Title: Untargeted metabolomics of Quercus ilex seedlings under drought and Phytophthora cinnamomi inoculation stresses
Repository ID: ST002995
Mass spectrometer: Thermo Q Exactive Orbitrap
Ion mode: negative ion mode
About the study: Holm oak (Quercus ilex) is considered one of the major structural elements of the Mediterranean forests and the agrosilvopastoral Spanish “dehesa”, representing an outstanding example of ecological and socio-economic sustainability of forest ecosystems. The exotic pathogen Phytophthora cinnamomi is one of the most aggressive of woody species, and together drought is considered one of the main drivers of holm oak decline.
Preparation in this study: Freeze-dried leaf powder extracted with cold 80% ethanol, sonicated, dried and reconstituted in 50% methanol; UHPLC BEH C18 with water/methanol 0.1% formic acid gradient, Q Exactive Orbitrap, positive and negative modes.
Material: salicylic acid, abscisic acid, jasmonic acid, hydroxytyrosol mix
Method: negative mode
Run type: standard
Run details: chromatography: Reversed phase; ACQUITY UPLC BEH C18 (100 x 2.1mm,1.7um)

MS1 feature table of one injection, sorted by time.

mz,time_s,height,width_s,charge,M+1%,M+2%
417.9372,199,1.1e5,7,-,-,-
287.9494,199,9.6e4,7,-,-,-
491.8905,199,8.9e4,6,-,-,-
142.9463,199,8.7e4,56,-,-,-
303.9439,200,8.3e5,8,1,8,-
347.9606,200,2.7e5,7,-,-,-
423.9030,200,1.8e5,8,-,-,-
439.9192,200,1.2e5,7,-,-,-
433.9528,200,9.9e4,6,-,-,-
115.0035,201,1.2e5,221,-,-,-
93.0078,202,8.8e4,15,-,-,-
409.8441,203,7.6e4,25,-,-,-
112.4196,204,9.5e5,6,-,-,-
113.5559,204,9.4e5,10,-,-,-
96.5196,204,1.6e5,6,-,-,-
97.4230,204,1.5e5,13,-,-,-
112.9461,205,3.4e5,18,-,-,-
112.9595,205,1.5e5,15,-,-,-
242.8949,205,9.3e4,20,-,-,-
112.4183,206,6.2e5,5,-,-,-
183.0662,206,5.8e5,6,1,11,-
89.0244,207,9.4e5,103,-,-,-
199.9402,207,8.1e4,62,-,-,-
112.4188,208,8.1e5,11,-,-,-
113.5566,208,8.0e5,15,-,-,-
96.5188,208,1.4e5,22,-,-,-
97.4236,208,1.2e5,8,-,-,-
111.9977,208,1.1e5,36,-,-,-
91.4606,210,1.1e5,30,-,-,-
342.8741,210,8.6e4,5,-,-,-
161.8940,210,8.1e4,11,-,-,-
356.8461,210,7.8e4,9,-,-,-
199.0612,210,1.0e6,5,1,10,-
266.9050,210,1.8e5,12,-,-,-
113.1535,210,1.1e5,6,-,-,-
113.0054,210,9.2e4,44,-,-,-
398.8578,210,7.7e4,46,-,-,-
113.0242,211,6.5e5,25,-,-,-
305.1031,211,2.0e5,4,-,-,-
297.0380,211,9.2e4,3,-,-,-
113.5547,212,4.0e5,5,-,-,-
170.9444,212,1.1e5,19,-,-,-
281.8458,212,9.2e4,31,-,-,-
186.9294,212,9.0e4,20,-,-,-
297.1190,212,8.9e4,68,-,-,-
170.0176,212,8.1e4,67,-,-,-
118.9266,213,5.2e5,11,-,-,-
111.0090,214,1.8e5,30,-,-,-
303.0099,214,1.1e5,3,-,-,-
80.9748,214,1.0e5,14,-,-,-
96.9601,215,1.1e6,14,-,-,-
149.0243,215,3.7e5,10,-,-,-
195.0509,215,7.8e4,34,-,-,-
197.0818,216,1.9e5,5,-,-,-
113.5705,217,1.6e5,28,-,-,-
312.8865,218,7.7e4,9,-,-,-
101.9337,219,5.8e5,184,-,-,-
75.0087,219,5.6e5,13,-,-,-
164.9641,219,9.8e4,45,-,-,-
216.8986,219,8.2e4,37,-,-,-
215.0329,219,8.0e4,36,-,-,-
209.0220,219,7.7e4,6,-,-,-
118.9267,219,5.4e5,11,-,-,-
154.0227,219,2.0e5,21,-,-,-
114.9515,219,1.0e5,40,-,-,-
260.8882,219,8.3e4,19,-,-,-
245.8688,220,1.0e5,65,-,-,-
273.0981,220,7.7e4,3,-,-,-
280.9259,222,7.6e4,51,-,-,-
404.8745,223,2.1e5,44,-,-,-
111.9976,223,1.2e5,15,-,-,-
113.1534,224,1.0e5,15,-,-,-
242.8937,224,9.5e4,28,-,-,-
146.9312,224,7.6e4,6,-,-,-
96.9665,226,3.4e5,16,-,-,-
99.9256,226,3.0e5,53,-,-,-
427.8491,227,1.1e5,46,-,-,-
398.8577,227,9.9e4,73,-,-,-
202.9071,227,8.8e4,27,-,-,-
194.9007,229,7.7e4,19,-,-,-
341.8501,230,2.0e5,86,-,-,-
118.9266,231,5.7e5,6,-,-,-
75.0087,231,5.4e5,21,-,-,-
197.0454,231,1.7e5,5,-,-,-
278.9373,232,8.8e4,11,-,-,-
274.8870,232,1.8e5,130,-,-,-
241.8821,232,8.8e4,19,-,-,-
224.9126,232,8.2e4,31,-,-,-
113.0242,233,6.7e5,17,-,-,-
112.9455,233,3.5e5,8,-,-,-
112.4053,233,1.7e5,19,-,-,-
211.0611,233,1.6e5,3,-,-,-
433.8152,235,9.8e4,49,-,-,-
114.9517,235,8.4e4,19,-,-,-
300.8894,235,7.7e4,13,-,-,-
118.9266,236,5.2e5,10,-,-,-
113.5570,236,4.2e5,11,-,-,-
116.9241,236,1.3e5,38,-,-,-
111.9977,236,1.0e5,35,-,-,-
271.0823,236,9.4e4,8,-,-,-
199.8993,236,8.6e4,9,-,-,-
161.0244,236,8.5e4,16,-,-,-
171.0298,236,8.4e4,11,-,-,-
112.4180,236,4.2e5,14,-,-,-
113.0119,236,1.7e5,11,-,-,-
129.0558,236,1.3e5,86,-,-,-
187.0612,236,8.2e4,8,-,-,-
439.8360,236,7.6e4,12,-,-,-
139.0036,237,2.8e5,369,-,-,-
91.4606,237,1.1e5,14,-,-,-
283.9131,237,8.3e4,41,-,-,-
165.9603,238,1.9e5,221,-,-,-
113.5708,238,1.8e5,68,-,-,-
112.4042,238,1.8e5,24,-,-,-
330.8702,238,9.2e4,46,-,-,-
116.9324,240,1.4e5,17,-,-,-
215.0328,240,8.0e4,15,-,-,-
117.0555,240,1.1e5,222,-,-,-
113.5558,241,3.0e5,4,-,-,-
289.0718,241,2.2e5,38,-,-,-
210.9163,241,1.1e5,118,-,-,-
135.9018,243,1.2e5,68,-,-,-
175.0611,244,9.4e4,31,-,-,-
242.8938,244,7.7e4,7,-,-,-
112.4178,245,5.2e5,8,-,-,-
112.9619,245,9.8e4,11,-,-,-
112.9651,245,8.1e4,19,-,-,-
179.0349,247,3.6e5,25,-,-,-
203.0560,248,4.9e5,3,-,-,-
113.0036,248,9.8e4,15,-,-,-
183.0662,249,1.1e6,3,-,-,-
118.9266,249,5.3e5,11,-,-,-
112.4207,249,2.1e5,4,-,-,-
130.9836,249,1.1e5,63,-,-,-
221.0551,251,8.5e4,35,-,-,-
267.0722,251,8.2e4,37,-,-,-
297.1190,251,8.0e4,36,-,-,-
213.0768,252,6.8e5,3,-,-,-
197.0818,252,1.2e5,24,-,-,-
127.0399,252,9.8e4,96,-,-,-
223.9510,252,7.8e4,30,-,-,-
185.0818,252,7.8e4,15,-,-,-
181.0507,253,1.5e5,6,-,-,-
316.9058,253,9.0e4,172,-,-,-
241.1081,253,2.4e5,4,-,-,-
116.9326,253,1.5e5,21,-,-,-
273.0979,253,1.4e5,7,-,-,-
311.8333,253,8.8e4,27,-,-,-
161.9356,254,1.3e5,75,-,-,-
172.9412,254,7.8e4,17,-,-,-
145.0505,255,4.3e5,4,-,-,-
286.8641,255,7.6e4,20,-,-,-
113.5563,256,7.9e5,11,-,-,-
112.4189,256,7.8e5,5,-,-,-
259.1186,256,5.1e5,3,-,-,-
290.9030,256,1.2e5,12,-,-,-
96.5184,256,1.0e5,74,-,-,-
372.9024,256,7.9e4,19,-,-,-
113.0249,257,5.8e5,13,-,-,-
113.1537,258,1.1e5,3,-,-,-
110.9852,258,8.7e4,16,-,-,-
283.1034,259,7.9e4,44,-,-,-
241.9134,259,7.7e4,21,-,-,-
113.0148,260,1.1e5,20,-,-,-
387.1144,260,8.3e4,23,-,-,-
160.9355,261,9.2e5,287,-,-,-
300.8808,261,1.3e5,39,-,-,-
413.8224,261,7.7e4,7,-,-,-
328.8796,261,7.6e4,24,-,-,-
154.9282,262,1.1e6,209,-,-,-
96.9601,262,8.6e5,19,-,-,-
102.9567,262,6.6e5,63,-,-,-
99.9256,262,3.4e5,38,-,-,-
266.8822,262,2.7e5,146,-,-,-
222.9155,262,2.5e5,123,-,-,-
163.0036,262,1.6e5,76,-,-,-
181.9471,262,1.5e5,74,-,-,-
113.1534,262,1.3e5,13,-,-,-
164.8953,262,9.6e4,62,-,-,-
289.0330,262,9.3e4,54,-,-,-
200.9195,262,7.9e4,30,-,-,-
118.9266,262,5.6e5,9,-,-,-
346.8861,262,1.7e5,100,-,-,-
116.9326,262,1.5e5,15,-,-,-
427.8491,262,1.0e5,30,-,-,-
112.9668,262,9.2e4,11,-,-,-
371.8497,263,1.0e5,84,-,-,-
93.0078,263,8.2e4,58,-,-,-
113.5716,265,1.6e5,11,-,-,-
204.8884,265,8.8e4,89,-,-,-
186.9293,265,7.9e4,56,-,-,-
356.8307,266,8.5e4,17,-,-,-
310.8808,266,8.3e4,59,-,-,-
201.9324,266,7.8e4,134,-,-,-
242.8943,266,8.7e4,21,-,-,-
102.9567,267,6.1e5,11,-,-,-
165.0191,267,3.7e5,65,-,-,-
215.0328,267,1.0e5,67,-,-,-
235.0458,267,8.8e4,73,-,-,-
260.8880,269,7.7e4,5,-,-,-
217.0717,270,2.9e5,3,-,-,-
121.0292,270,2.9e5,117,-,-,-
112.8493,270,8.7e4,33,-,-,-
195.0508,270,8.5e4,38,-,-,-
283.9131,270,7.7e4,28,-,-,-
349.0927,270,4.6e5,3,-,-,-
420.8405,270,1.5e5,59,-,-,-
170.0176,272,9.3e4,60,-,-,-
113.0246,273,6.1e5,4,-,-,-
85.0295,273,8.0e4,77,-,-,-
112.4170,274,3.4e5,6,-,-,-
239.0924,274,2.3e5,3,-,-,-
135.0298,274,1.1e5,95,-,-,-
237.9075,274,1.0e5,86,-,-,-
102.9567,275,7.9e5,6,-,-,-
159.9391,276,2.7e5,131,-,-,-
260.8882,276,7.7e4,13,-,-,-
75.0087,278,5.0e5,19,-,-,-
243.1236,278,4.1e5,3,-,-,-
488.8282,278,8.5e4,43,-,-,-
259.1186,279,6.4e5,3,-,-,-
118.9266,279,6.0e5,13,-,-,-
146.0247,279,1.7e5,51,-,-,-
134.8648,279,1.5e5,18,-,-,-
310.8810,279,9.2e4,7,-,-,-
112.9557,279,8.1e4,27,-,-,-
113.5570,279,5.5e5,18,-,-,-
99.9256,279,3.9e5,10,-,-,-
112.9603,279,1.6e5,4,-,-,-
113.0156,279,9.5e4,15,-,-,-
241.1081,280,2.5e5,5,-,-,-
103.9203,280,8.3e4,114,-,-,-
110.9853,280,8.0e4,13,-,-,-
142.9750,281,1.1e6,19,-,-,-
102.9567,281,8.1e5,3,-,-,-
129.9364,281,8.6e4,17,-,-,-
246.8945,281,8.5e4,20,-,-,-
359.8713,281,8.4e4,23,-,-,-
224.9126,281,8.2e4,25,-,-,-
181.0507,281,8.1e4,9,-,-,-
96.9601,282,7.8e5,12,-,-,-
112.4198,282,4.5e5,6,-,-,-
91.4608,282,9.9e4,12,-,-,-
113.5552,283,4.7e5,4,-,-,-
112.9986,283,1.4e5,13,-,-,-
111.9977,283,1.2e5,17,-,-,-
257.1029,283,1.1e5,5,-,-,-
361.1291,283,5.0e5,3,-,-,-
159.0662,283,2.4e5,13,-,-,-
116.0255,283,2.0e5,154,-,-,-
426.8566,283,1.2e5,41,-,-,-
156.9296,283,7.8e4,24,-,-,-
113.0247,284,5.8e5,8,-,-,-
129.0558,284,8.5e4,42,-,-,-
340.8769,285,9.3e4,107,-,-,-
387.1143,285,7.9e4,8,-,-,-
96.5193,286,8.7e4,11,-,-,-
339.9164,286,8.0e4,10,-,-,-
136.8628,287,9.1e4,11,-,-,-
142.9750,287,9.6e5,138,-,-,-
112.9467,287,2.9e5,5,-,-,-
341.1002,287,1.3e5,3,-,-,-
113.5569,288,6.4e5,10,-,-,-
112.4184,288,6.4e5,9,-,-,-
311.1111,288,2.0e5,5,-,-,-
113.0113,288,1.4e5,8,-,-,-
112.4056,289,1.1e5,3,-,-,-
131.9516,289,8.2e4,11,-,-,-
242.8941,289,8.0e4,14,-,-,-
93.0078,289,7.9e4,14,-,-,-
149.0242,290,4.4e5,5,-,-,-
283.1339,290,4.4e5,3,-,-,-
96.9664,290,2.5e5,6,-,-,-
239.1440,290,1.6e5,3,-,-,-
255.0875,290,1.3e5,3,-,-,-
185.0819,290,8.4e4,19,-,-,-
262.9210,290,8.4e4,18,-,-,-
112.9715,291,1.8e5,24,-,-,-
257.1030,291,1.6e5,3,-,-,-
390.8501,291,9.2e4,48,-,-,-
193.0505,292,1.0e5,14,-,-,-
113.0160,292,9.0e4,22,-,-,-
232.9146,293,1.0e5,44,-,-,-
113.9262,293,8.8e4,12,-,-,-
102.9567,294,7.2e5,5,-,-,-
179.1076,294,3.7e5,3,-,-,-
239.0923,294,3.3e5,3,-,-,-
113.0121,294,1.4e5,7,-,-,-
112.9775,295,3.7e5,5,-,-,-
113.5708,295,1.8e5,32,-,-,-
112.4041,295,1.8e5,33,-,-,-
199.0588,295,1.7e5,3,-,-,-
113.1224,295,1.2e5,6,-,-,-
237.8874,295,8.2e4,41,-,-,-
278.9373,296,1.1e5,35,-,-,-
216.9194,296,8.4e4,33,-,-,-
234.9485,296,7.9e4,14,-,-,-
266.9244,297,8.9e4,23,-,-,-
186.9293,297,7.9e4,37,-,-,-
157.0505,298,1.0e5,12,-,-,-
297.9003,298,8.7e4,63,-,-,-
135.0449,298,8.5e4,8,-,-,-
112.9651,298,7.9e4,11,-,-,-
175.0610,298,7.7e4,19,-,-,-
253.9185,299,7.7e4,11,-,-,-
250.8939,300,8.0e4,19,-,-,-
110.9850,300,7.8e4,5,-,-,-
171.0662,300,3.7e5,3,-,-,-
113.1535,300,1.1e5,7,-,-,-
190.8883,300,8.1e4,6,-,-,-
225.1131,301,3.9e5,3,-,-,-
168.9893,301,2.9e5,86,-,-,-
319.0820,301,2.4e5,5,-,-,-
112.9594,301,1.7e5,19,-,-,-
317.0665,301,9.5e4,8,-,-,-
389.8512,301,7.8e4,11,-,-,-
112.9455,303,3.6e5,21,-,-,-
257.1030,303,1.6e5,6,-,-,-
421.8833,304,1.1e5,123,-,-,-
158.9284,304,9.3e4,28,-,-,-
102.9567,304,6.7e5,12,-,-,-
99.9256,305,4.2e5,23,-,-,-
212.9791,305,1.5e5,47,-,-,-
138.0195,305,1.2e5,55,-,-,-
116.9327,306,1.6e5,39,-,-,-
286.8641,306,8.2e4,63,-,-,-
223.0975,307,9.5e5,3,-,-,-
96.9601,307,6.5e5,6,-,-,-
113.0250,307,5.7e5,3,-,-,-
113.1531,307,1.3e5,7,-,-,-
413.1217,308,6.4e5,3,-,-,-
443.1111,308,3.7e5,3,-,-,-
435.1035,308,1.8e5,3,-,-,-
323.0899,309,9.5e5,4,-,-,-
361.0879,309,3.8e5,3,-,-,-
370.0353,309,2.3e5,3,-,-,-
413.0593,309,1.6e5,3,-,-,-
355.0709,309,1.4e5,2,-,-,-
91.4607,309,9.7e4,7,-,-,-
345.0718,310,5.0e5,4,-,-,-
297.1189,310,8.7e4,72,-,-,-
135.0450,310,7.8e4,20,-,-,-
117.0555,310,7.7e4,13,-,-,-
273.1342,311,1.4e5,4,-,-,-
216.8987,311,7.9e4,24,-,-,-
132.8679,313,2.4e5,85,-,-,-
201.9324,313,8.8e4,18,-,-,-
185.9161,313,8.4e4,61,-,-,-
377.8667,313,4.5e5,158,-,-,-
102.9567,314,8.0e5,13,-,-,-
96.9601,314,6.5e5,15,-,-,-
99.9256,314,4.9e5,22,-,-,-
116.9241,314,1.5e5,74,-,-,-
116.9249,314,1.3e5,23,-,-,-
158.8930,314,7.9e4,22,-,-,-
227.9128,315,2.6e5,144,-,-,-
85.0295,315,8.0e4,20,-,-,-
310.8806,316,9.8e4,44,-,-,-
113.1534,316,9.7e4,7,-,-,-
224.9126,316,9.1e4,27,-,-,-
164.9640,316,8.0e4,9,-,-,-
216.8537,316,8.0e4,28,-,-,-
113.0253,317,3.5e5,3,-,-,-
111.9978,317,1.0e5,31,-,-,-
402.8571,317,7.6e4,10,-,-,-
207.0121,317,3.0e5,7,-,-,-
103.9203,317,7.9e4,21,-,-,-
330.8990,318,9.9e4,69,-,-,-
154.9465,318,8.7e4,8,-,-,-
451.8204,319,1.3e5,64,-,-,-
368.8680,319,1.3e5,63,-,-,-
113.1531,319,1.2e5,6,-,-,-
238.9105,319,1.1e5,24,-,-,-
110.9427,319,7.8e4,25,-,-,-
112.4196,320,4.2e5,4,-,-,-
186.1135,320,3.5e5,6,-,-,-
96.9745,320,1.1e5,32,-,-,-
246.8945,320,8.2e4,20,-,-,-
118.9266,321,6.7e5,28,-,-,-
184.9569,321,1.7e5,155,-,-,-
320.8905,321,1.4e5,17,-,-,-
117.9191,321,9.9e4,65,-,-,-
362.9407,321,9.7e4,28,-,-,-
223.9510,321,9.5e4,28,-,-,-
145.9416,321,8.6e4,24,-,-,-
112.9655,322,1.1e5,36,-,-,-
342.8735,322,1.0e5,39,-,-,-
127.0399,322,8.9e4,7,-,-,-
142.9288,322,1.3e5,52,-,-,-
488.8281,322,1.0e5,11,-,-,-
290.9031,322,7.8e4,15,-,-,-
113.5710,323,1.8e5,24,-,-,-
318.8532,323,8.7e4,14,-,-,-
142.9961,323,8.7e4,38,-,-,-
520.8586,323,7.8e4,9,-,-,-
113.5566,324,4.8e5,12,-,-,-
312.8854,324,1.3e5,31,-,-,-
443.8653,325,1.1e5,69,-,-,-
157.0505,326,9.6e4,21,-,-,-
118.9267,326,6.4e5,34,-,-,-
